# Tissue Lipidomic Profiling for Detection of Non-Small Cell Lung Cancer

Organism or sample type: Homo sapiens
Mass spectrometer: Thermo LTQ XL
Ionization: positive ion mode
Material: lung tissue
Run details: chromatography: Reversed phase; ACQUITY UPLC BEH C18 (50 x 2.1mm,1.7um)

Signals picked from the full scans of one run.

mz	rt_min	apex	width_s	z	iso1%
406.327	0.43	1.2e7	6	1	20
204.121	0.46	1.9e8	16	1	9
162.111	0.46	1.7e8	16	1	8
140.067	0.46	3.4e7	7	-	-
257.144	0.46	7.4e6	8	-	-
218.136	0.46	7.1e6	14	-	-
247.199	0.46	6.4e6	7	-	-
104.106	0.48	3.0e8	10	1	7
221.184	0.48	2.7e7	6	-	-
159.026	0.48	1.9e7	9	-	-
305.154	0.48	1.4e7	6	-	-
291.067	0.48	1.2e7	10	-	-
102.127	0.48	1.1e7	11	-	-
321.127	0.48	9.8e6	10	-	-
126.021	0.48	8.8e6	14	-	-
214.004	0.48	6.7e6	11	-	-
216.921	0.48	5.8e6	7	-	-
130.048	0.48	5.5e6	21	-	-
158.962	0.48	5.4e6	8	-	-
137.044	0.50	4.9e7	14	1	8
358.197	0.50	3.2e7	14	1	29
169.984	0.50	1.9e7	9	-	-
261.128	0.50	1.6e7	7	-	-
162.147	0.50	1.6e7	14	-	-
292.177	0.50	1.4e7	9	-	-
217.102	0.50	1.3e7	9	-	-
277.102	0.50	1.1e7	11	-	-
112.895	0.50	9.9e6	8	-	-
246.183	0.50	9.6e6	10	-	-
409.179	0.50	7.6e6	8	-	-
191.038	0.50	7.5e6	10	-	-
175.000	0.50	7.3e6	7	-	-
192.022	0.50	6.6e6	13	-	-
349.180	0.50	5.9e6	8	-	-
210.048	0.50	5.7e6	8	-	-
132.100	0.52	2.8e7	15	-	-
235.178	0.52	2.3e7	10	1	13
275.208	0.52	1.9e7	14	1	22
218.209	0.52	1.6e7	10	-	-
184.093	0.52	1.3e7	8	-	-
307.041	0.52	1.1e7	8	-	-
135.001	0.52	1.1e7	6	-	-
116.069	0.52	1.1e7	16	-	-
207.147	0.52	1.0e7	11	-	-
185.958	0.52	1.0e7	8	-	-
176.064	0.52	9.5e6	8	-	-
365.153	0.52	8.0e6	8	-	-
200.066	0.52	6.5e6	10	-	-
148.059	0.52	6.3e6	23	-	-
173.077	0.52	5.2e6	7	-	-
226.949	0.52	5.2e6	11	-	-
156.040	0.54	4.0e7	9	-	-
123.054	0.54	2.0e7	9	-	-
166.084	0.54	1.0e7	16	-	-
132.075	0.54	7.8e6	11	-	-
262.234	0.54	6.4e6	15	-	-
137.069	0.54	6.1e6	11	-	-
152.055	0.56	5.9e6	14	-	-
425.130	0.58	1.3e8	9	1	25
246.239	0.58	1.7e7	12	1	29
479.352	0.58	9.3e6	8	-	-
120.079	0.58	8.0e6	17	-	-
233.076	0.58	7.1e6	11	-	-
409.156	0.60	4.4e7	8	1	27
387.175	0.62	8.4e7	12	1	23
472.354	0.62	9.7e6	7	-	-
228.193	0.62	9.1e6	10	-	-
376.254	0.62	8.2e6	12	-	-
385.354	0.62	7.6e6	8	-	-
250.175	0.62	7.2e6	8	-	-
839.327	0.62	5.9e6	8	-	-
518.304	0.62	5.3e6	9	-	-
453.161	0.64	1.9e8	12	1	27
340.277	0.64	4.8e7	12	1	20
118.085	0.64	2.9e7	19	-	-
428.328	0.64	2.6e7	9	1	16
404.201	0.64	2.4e7	12	1	27
400.276	0.64	1.4e7	10	1	26
414.210	0.64	1.1e7	10	-	-
393.280	0.64	1.0e7	14	-	-
281.134	0.64	8.3e6	8	-	-
867.356	0.64	5.6e6	7	-	-
437.187	0.66	5.7e7	9	1	26
384.303	0.66	5.2e7	9	1	22
406.347	0.66	1.8e7	12	1	31
192.135	0.66	1.5e7	12	-	-
356.251	0.66	1.3e7	10	-	-
398.236	0.66	1.2e7	9	-	-
290.265	0.66	1.0e7	15	-	-
444.302	0.66	9.9e6	8	-	-
135.078	0.66	5.9e6	12	-	-
274.270	0.68	1.1e9	12	1	18
318.296	0.68	4.0e8	12	1	21
415.205	0.68	1.6e8	12	1	28
362.321	0.68	1.1e8	12	1	22
432.232	0.68	5.1e7	12	1	29
158.152	0.68	7.5e6	14	-	-
230.245	0.70	5.1e7	13	1	17
304.295	0.70	1.3e7	9	1	32
119.084	0.70	1.1e7	13	-	-
